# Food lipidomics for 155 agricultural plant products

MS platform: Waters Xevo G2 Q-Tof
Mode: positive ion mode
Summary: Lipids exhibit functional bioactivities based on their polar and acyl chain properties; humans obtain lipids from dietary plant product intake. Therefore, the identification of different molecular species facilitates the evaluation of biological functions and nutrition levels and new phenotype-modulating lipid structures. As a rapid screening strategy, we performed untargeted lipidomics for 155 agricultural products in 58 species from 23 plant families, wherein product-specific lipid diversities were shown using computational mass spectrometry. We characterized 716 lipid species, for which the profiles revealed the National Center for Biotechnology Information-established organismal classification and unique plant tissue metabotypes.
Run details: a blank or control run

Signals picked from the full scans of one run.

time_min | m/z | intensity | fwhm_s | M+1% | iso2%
7.90 | 301.217 | 3.9e2 | 3 | - | -
7.90 | 517.300 | 2.3e2 | 3 | - | -
7.91 | 808.732 | 3.2e2 | 5 | - | -
7.91 | 156.138 | 4.1e2 | 1 | - | -
7.91 | 773.656 | 2.1e2 | 3 | - | -
7.91 | 807.758 | 1.8e2 | 2 | - | -
7.92 | 419.313 | 2.4e2 | 3 | - | -
7.92 | 155.120 | 5.3e2 | 2 | - | -
7.92 | 338.327 | 1.7e2 | 2 | - | -
7.92 | 769.692 | 5.2e2 | 1 | - | -
7.92 | 806.720 | 3.9e2 | 3 | - | -
7.92 | 809.712 | 1.6e2 | 1 | - | -
7.93 | 139.125 | 4.0e2 | 5 | - | -
7.93 | 114.089 | 3.8e2 | 2 | - | -
7.93 | 884.790 | 1.7e2 | 1 | - | -
7.94 | 450.348 | 2.8e2 | 2 | - | -
7.94 | 158.153 | 2.6e2 | 5 | - | -
7.94 | 191.075 | 2.1e2 | 2 | - | -
7.94 | 280.223 | 3.5e2 | 2 | - | -
7.94 | 155.113 | 3.3e2 | 2 | - | -
7.94 | 151.120 | 2.8e2 | 2 | - | -
7.94 | 171.137 | 1.9e2 | 3 | - | -
7.94 | 870.758 | 1.8e2 | 1 | - | -
7.95 | 810.740 | 5.1e2 | 1 | - | -
7.95 | 371.320 | 1.7e2 | 2 | - | -
7.95 | 820.739 | 2.4e2 | 1 | - | -
7.95 | 809.728 | 2.1e2 | 2 | - | -
7.95 | 170.155 | 1.9e2 | 2 | - | -
7.95 | 392.283 | 5.4e2 | 8 | - | -
7.95 | 167.031 | 2.0e2 | 3 | - | -
7.96 | 243.018 | 4.9e2 | 1 | - | -
7.96 | 413.254 | 3.0e2 | 2 | - | -
7.96 | 125.110 | 2.9e2 | 2 | - | -
7.96 | 165.141 | 2.3e2 | 3 | - | -
7.96 | 142.127 | 2.3e2 | 3 | - | -
7.96 | 403.231 | 1.6e2 | 3 | - | -
7.96 | 823.767 | 3.8e2 | 2 | - | -
7.96 | 450.362 | 3.1e2 | 3 | - | -
7.96 | 142.119 | 3.0e2 | 2 | - | -
7.96 | 199.171 | 1.7e2 | 3 | - | -
7.97 | 545.346 | 3.1e2 | 2 | - | -
7.97 | 156.135 | 2.9e2 | 2 | - | -
7.97 | 795.730 | 5.8e2 | 5 | - | -
7.97 | 139.127 | 3.0e2 | 2 | - | -
7.98 | 171.149 | 5.3e2 | 2 | - | -
7.98 | 265.145 | 2.3e2 | 1 | - | -
7.98 | 151.124 | 5.4e2 | 3 | - | -
7.98 | 114.094 | 2.2e2 | 1 | - | -
7.98 | 784.733 | 2.0e2 | 2 | - | -
7.98 | 427.373 | 5.0e2 | 3 | - | -
7.98 | 155.117 | 3.2e2 | 3 | - | -
7.98 | 209.079 | 2.6e2 | 2 | - | -
7.99 | 279.157 | 2.2e2 | 2 | - | -
7.99 | 234.055 | 2.0e2 | 2 | - | -
7.99 | 142.124 | 4.0e2 | 2 | - | -
7.99 | 795.743 | 3.8e2 | 2 | - | -
7.99 | 822.747 | 3.2e2 | 2 | - | -
7.99 | 392.294 | 3.1e2 | 2 | - | -
7.99 | 836.785 | 2.3e2 | 3 | - | -
7.99 | 823.729 | 1.7e2 | 2 | - | -
8.00 | 824.758 | 2.7e2 | 2 | - | -
8.00 | 795.717 | 5.8e2 | 2 | - | -
8.00 | 835.734 | 2.8e2 | 2 | - | -
8.00 | 898.769 | 2.2e2 | 2 | - | -
8.00 | 165.141 | 2.1e2 | 3 | - | -
8.01 | 428.381 | 2.6e2 | 1 | - | -
8.01 | 787.689 | 2.1e2 | 2 | - | -
8.01 | 158.153 | 4.3e2 | 1 | - | -
8.01 | 139.127 | 3.9e2 | 2 | - | -
8.01 | 823.746 | 3.9e2 | 3 | - | -
8.01 | 806.703 | 3.2e2 | 2 | - | -
8.01 | 780.707 | 1.6e2 | 2 | - | -
8.01 | 149.022 | 5.8e2 | 4 | - | -
8.01 | 129.107 | 2.7e2 | 3 | - | -
8.01 | 824.727 | 2.1e2 | 2 | - | -
8.02 | 151.118 | 2.7e2 | 2 | - | -
8.02 | 125.105 | 1.8e2 | 1 | - | -
8.03 | 427.368 | 3.3e2 | 2 | - | -
8.03 | 183.141 | 3.3e2 | 5 | - | -
8.03 | 835.755 | 2.9e2 | 2 | - | -
8.03 | 199.164 | 2.7e2 | 1 | - | -
8.03 | 837.756 | 1.8e2 | 3 | - | -
8.03 | 167.034 | 4.3e2 | 8 | - | -
8.03 | 251.129 | 2.0e2 | 4 | - | -
8.04 | 111.090 | 2.2e2 | 2 | - | -
8.04 | 199.175 | 2.9e2 | 3 | - | -
8.04 | 279.154 | 2.6e2 | 3 | - | -
8.04 | 125.109 | 2.5e2 | 3 | - | -
8.04 | 219.181 | 2.1e2 | 3 | - | -
8.05 | 784.717 | 3.4e2 | 2 | - | -
8.05 | 428.375 | 3.1e2 | 2 | - | -
8.05 | 251.183 | 2.5e2 | 1 | - | -
8.05 | 898.763 | 2.3e2 | 1 | - | -
8.05 | 824.769 | 4.3e2 | 2 | - | -
8.05 | 169.127 | 3.3e2 | 2 | - | -
8.05 | 810.725 | 2.2e2 | 2 | - | -
8.05 | 517.295 | 2.7e2 | 2 | - | -
8.06 | 795.728 | 4.4e2 | 2 | - | -
8.06 | 810.763 | 2.8e2 | 3 | - | -
8.06 | 1128.322 | 1.9e2 | 3 | - | -
8.07 | 128.106 | 4.0e2 | 4 | - | -
8.07 | 167.033 | 3.6e2 | 2 | - | -
8.07 | 301.213 | 3.0e2 | 2 | - | -
8.07 | 1131.309 | 2.5e2 | 1 | - | -
8.07 | 811.749 | 1.8e2 | 3 | - | -
8.08 | 824.731 | 3.4e2 | 2 | - | -
8.08 | 156.139 | 3.2e2 | 3 | - | -
8.08 | 427.384 | 5.0e2 | 3 | - | -
8.08 | 823.749 | 4.5e2 | 1 | - | -
8.08 | 167.035 | 2.8e2 | 5 | - | -
8.08 | 172.093 | 2.7e2 | 2 | - | -
8.08 | 129.104 | 2.6e2 | 4 | - | -
8.08 | 195.126 | 1.7e2 | 2 | - | -
8.08 | 338.346 | 3.2e2 | 2 | - | -
8.08 | 896.776 | 1.9e2 | 2 | - | -
8.09 | 809.734 | 5.5e2 | 2 | - | -
8.09 | 125.103 | 2.2e2 | 3 | - | -
8.09 | 151.124 | 3.4e2 | 3 | - | -
8.09 | 241.205 | 3.2e2 | 2 | - | -
8.09 | 142.123 | 2.8e2 | 3 | - | -
8.10 | 810.764 | 3.0e2 | 2 | - | -
8.10 | 139.119 | 4.5e2 | 2 | - | -
8.10 | 301.222 | 2.8e2 | 2 | - | -
8.10 | 199.166 | 2.4e2 | 2 | - | -
8.10 | 155.111 | 1.6e2 | 4 | - | -
8.11 | 796.728 | 5.5e2 | 3 | - | -
8.11 | 146.116 | 2.0e2 | 2 | - | -
8.11 | 183.150 | 5.9e2 | 3 | - | -
8.11 | 114.095 | 2.8e2 | 1 | - | -
8.11 | 849.767 | 2.7e2 | 2 | - | -
8.11 | 784.734 | 2.5e2 | 2 | - | -
8.11 | 848.757 | 1.9e2 | 2 | - | -
8.11 | 187.126 | 1.8e2 | 2 | - | -
8.12 | 128.112 | 4.4e2 | 2 | - | -
8.12 | 809.746 | 4.1e2 | 2 | - | -
8.12 | 155.121 | 2.7e2 | 3 | - | -
8.12 | 784.708 | 2.7e2 | 2 | - | -
8.12 | 838.778 | 2.2e2 | 3 | - | -
8.12 | 191.073 | 1.8e2 | 3 | - | -
8.13 | 809.722 | 5.1e2 | 2 | - | -
8.13 | 139.050 | 4.1e2 | 2 | - | -
8.13 | 237.114 | 1.6e2 | 4 | - | -
8.14 | 234.059 | 3.8e2 | 2 | - | -
8.14 | 824.769 | 3.5e2 | 5 | - | -
8.14 | 862.776 | 2.2e2 | 3 | - | -
8.14 | 850.747 | 4.2e2 | 3 | - | -
8.14 | 450.366 | 3.3e2 | 2 | - | -
8.15 | 851.769 | 2.3e2 | 2 | - | -
8.15 | 847.768 | 1.6e2 | 2 | - | -
8.15 | 1071.347 | 4.9e2 | 3 | - | -
8.15 | 1068.355 | 4.8e2 | 5 | - | -
8.15 | 128.110 | 3.8e2 | 3 | - | -
8.15 | 813.677 | 2.4e2 | 1 | - | -
8.16 | 171.136 | 4.2e2 | 2 | - | -
8.16 | 821.760 | 2.7e2 | 2 | - | -
8.16 | 206.155 | 1.8e2 | 4 | - | -
8.16 | 111.093 | 1.8e2 | 2 | - | -
8.16 | 1068.308 | 1.7e2 | 4 | - | -
8.16 | 783.734 | 1.9e2 | 3 | - | -
8.16 | 861.743 | 1.7e2 | 1 | - | -
8.16 | 171.147 | 3.8e2 | 3 | - | -
8.16 | 837.776 | 2.9e2 | 2 | - | -
8.17 | 338.332 | 4.5e2 | 3 | - | -
8.17 | 846.738 | 3.1e2 | 2 | - | -
8.17 | 279.153 | 2.7e2 | 3 | - | -
8.17 | 852.803 | 2.4e2 | 2 | - | -
8.17 | 850.784 | 5.4e2 | 5 | - | -
8.17 | 156.140 | 2.3e2 | 1 | - | -
8.18 | 427.376 | 5.8e2 | 2 | - | -
8.18 | 846.753 | 2.6e2 | 2 | - | -
8.18 | 209.084 | 2.4e2 | 1 | - | -
8.19 | 809.732 | 5.8e2 | 2 | - | -
8.19 | 821.745 | 3.0e2 | 4 | - | -
8.19 | 142.120 | 2.8e2 | 3 | - | -
8.19 | 301.217 | 2.9e2 | 5 | - | -
8.19 | 450.365 | 2.5e2 | 2 | - | -
8.19 | 137.106 | 1.8e2 | 1 | - | -
8.20 | 198.167 | 2.8e2 | 2 | - | -
8.20 | 171.152 | 5.9e2 | 3 | - | -
8.20 | 158.156 | 2.0e2 | 2 | - | -
8.20 | 199.177 | 1.7e2 | 2 | - | -
8.21 | 149.923 | 4.5e2 | 2 | - | -
8.21 | 835.759 | 3.1e2 | 3 | - | -
8.21 | 849.768 | 2.7e2 | 5 | - | -
8.21 | 392.290 | 3.3e2 | 4 | - | -
8.21 | 427.368 | 3.0e2 | 2 | - | -
8.22 | 834.744 | 5.7e2 | 4 | - | -
8.22 | 183.152 | 4.0e2 | 3 | - | -
8.22 | 279.095 | 1.8e2 | 4 | - | -
8.22 | 219.177 | 3.2e2 | 3 | - | -
8.22 | 142.119 | 2.4e2 | 2 | - | -
8.22 | 810.761 | 1.9e2 | 2 | - | -
8.22 | 851.799 | 1.8e2 | 1 | - | -
8.22 | 863.767 | 1.6e2 | 4 | - | -
8.22 | 198.162 | 3.5e2 | 4 | - | -
8.22 | 279.154 | 2.4e2 | 2 | - | -
8.23 | 836.752 | 2.9e2 | 1 | - | -
8.23 | 237.171 | 2.1e2 | 2 | - | -
8.23 | 823.752 | 3.9e2 | 2 | 83 | -
8.23 | 139.123 | 3.7e2 | 4 | - | -
